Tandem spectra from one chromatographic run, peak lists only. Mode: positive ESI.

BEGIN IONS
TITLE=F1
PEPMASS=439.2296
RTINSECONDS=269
439.2296 100
437.2816 14
239.0945 12
337.1903 12
430.9379 12
437.1599 12
285.1404 12
145.0589 10
221.0665 10
288.1454 10
207.0621 10
291.2388 10
231.1021 10
421.3595 10
209.0217 10
323.1490 10
396.1517 10
131.0904 9
274.0972 9
369.1682 9
109.0262 9
98.9842 9
292.1609 9
393.7195 9
403.0837 9
422.1220 9
390.2359 8
328.1492 8
END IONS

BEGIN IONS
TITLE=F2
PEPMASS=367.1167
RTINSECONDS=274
365.1353 100
367.1168 14
233.0722 8
99.0815 4
365.1909 3
349.2415 2
162.0984 2
END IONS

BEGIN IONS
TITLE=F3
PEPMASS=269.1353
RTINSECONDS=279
105.0334 100
267.1530 97
251.2079 93
227.0973 68
123.1152 60
113.0947 56
239.9382 56
98.0686 54
201.9588 54
95.0864 51
203.9014 51
157.0072 49
204.0597 49
156.9438 47
155.1091 46
177.9726 46
202.1091 46
216.1047 46
99.0806 44
235.2055 44
254.1270 44
87.0320 40
163.0740 40
170.7966 39
109.0969 37
189.1321 37
247.1204 37
251.1111 35
END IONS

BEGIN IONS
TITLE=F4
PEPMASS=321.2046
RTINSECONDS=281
321.2025 100
319.1888 21
273.2634 3
243.1382 3
254.9166 3
301.1776 3
254.1964 3
131.9474 2
313.0994 2
216.1010 2
319.1523 2
146.0694 2
207.0477 2
245.0726 2
105.0756 2
231.0489 2
285.1455 2
172.9544 2
183.0488 2
120.0563 2
159.0734 2
177.0542 2
262.9959 2
273.0983 2
163.0740 2
159.1152 2
185.0502 2
206.0627 2
END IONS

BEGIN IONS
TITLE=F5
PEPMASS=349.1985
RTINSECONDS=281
349.1976 100
347.1909 18
347.1513 12
319.0905 12
146.0605 12
340.9732 11
266.1333 10
295.0388 10
320.6675 9
300.1755 9
161.0928 8
333.2198 8
288.1035 8
159.1103 7
225.1187 7
253.0438 7
300.1064 7
135.1092 7
201.0352 7
205.1506 7
255.0847 7
219.0581 6
273.1008 6
183.1353 6
215.1810 6
221.1137 6
269.0743 6
192.8870 6
END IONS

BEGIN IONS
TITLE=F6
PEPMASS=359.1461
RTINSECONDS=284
163.0764 100
359.1432 73
105.0330 16
175.1505 10
309.1778 9
183.1375 8
347.7040 8
164.0780 7
357.2016 7
269.1548 7
284.1272 7
93.0698 7
304.1909 7
81.0734 6
225.0066 6
343.1585 6
163.0427 6
217.0501 5
267.1047 5
149.1346 5
215.0269 5
149.0570 5
193.0826 5
225.1154 5
357.1647 5
331.0457 5
340.0963 5
127.0766 4
END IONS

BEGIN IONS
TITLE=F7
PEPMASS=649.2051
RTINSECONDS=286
337.1049 100
335.0897 16
338.1080 16
335.2198 3
337.1974 3
333.1675 3
336.0941 2
END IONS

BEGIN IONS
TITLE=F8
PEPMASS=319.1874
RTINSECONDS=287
150.0675 100
317.1759 89
149.0608 75
151.0596 65
317.2077 63
243.1628 60
275.2062 60
259.0498 48
259.0828 48
207.1161 44
97.0652 43
253.0459 43
302.9790 43
313.0414 43
206.1103 41
220.9756 40
140.0827 38
295.8790 38
303.1769 38
248.1044 37
105.0321 35
143.0027 35
292.0669 35
117.0546 33
124.9888 33
127.0813 33
299.1356 33
203.0949 32
END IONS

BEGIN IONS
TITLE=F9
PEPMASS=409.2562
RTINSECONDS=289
409.2554 100
339.1627 10
333.2120 9
133.1058 8
85.0257 8
223.1133 8
376.1444 8
311.6633 8
137.0668 7
152.0856 7
309.2016 7
294.1796 7
99.0455 7
407.3491 7
133.0499 6
407.0746 6
215.0143 6
229.0517 6
251.1231 6
377.1641 6
141.0731 6
300.1362 6
345.1093 6
212.0282 6
245.1603 6
358.1965 6
363.0728 6
369.0144 6
END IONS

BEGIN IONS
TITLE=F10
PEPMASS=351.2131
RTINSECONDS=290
351.2130 100
349.2061 22
183.0399 11
195.1508 9
333.1588 9
84.0882 8
105.0294 8
182.1073 8
129.0701 8
135.1180 7
198.0574 6
168.1168 6
130.9707 6
164.1547 6
204.1189 6
207.0957 5
215.0940 5
342.2002 5
147.0787 5
197.1113 5
278.1518 5
221.0702 5
223.0994 5
241.0713 5
251.1572 5
333.2976 5
107.0781 5
111.0824 5
END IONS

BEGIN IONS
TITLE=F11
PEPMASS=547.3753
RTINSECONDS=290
337.1028 100
338.1079 29
233.0739 26
545.3434 22
307.0974 18
261.1101 9
267.0659 9
544.3513 7
545.3019 7
339.1098 6
509.0331 5
272.0142 5
311.2209 5
335.2245 5
527.0253 5
411.2370 5
87.0440 4
403.2209 4
527.2102 4
494.5865 4
217.1471 4
387.1363 4
509.3559 4
115.9628 4
149.0571 4
245.2274 4
464.9623 4
213.0794 4
END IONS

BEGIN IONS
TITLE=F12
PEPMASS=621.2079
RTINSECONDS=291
307.0933 100
337.1075 33
308.0945 15
338.1056 7
619.3900 3
365.1304 3
457.2718 3
149.0617 3
303.1488 3
261.1071 3
309.0987 2
335.2197 2
618.0688 2
181.1025 2
173.0968 2
328.1383 2
561.3681 2
END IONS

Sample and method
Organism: Homo sapiens
Mass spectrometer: maXis
Preparation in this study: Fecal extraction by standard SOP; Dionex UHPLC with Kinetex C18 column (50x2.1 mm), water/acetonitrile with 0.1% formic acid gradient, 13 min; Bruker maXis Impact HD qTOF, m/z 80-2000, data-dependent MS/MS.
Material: feces
Data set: Danone fermentation study
Accession: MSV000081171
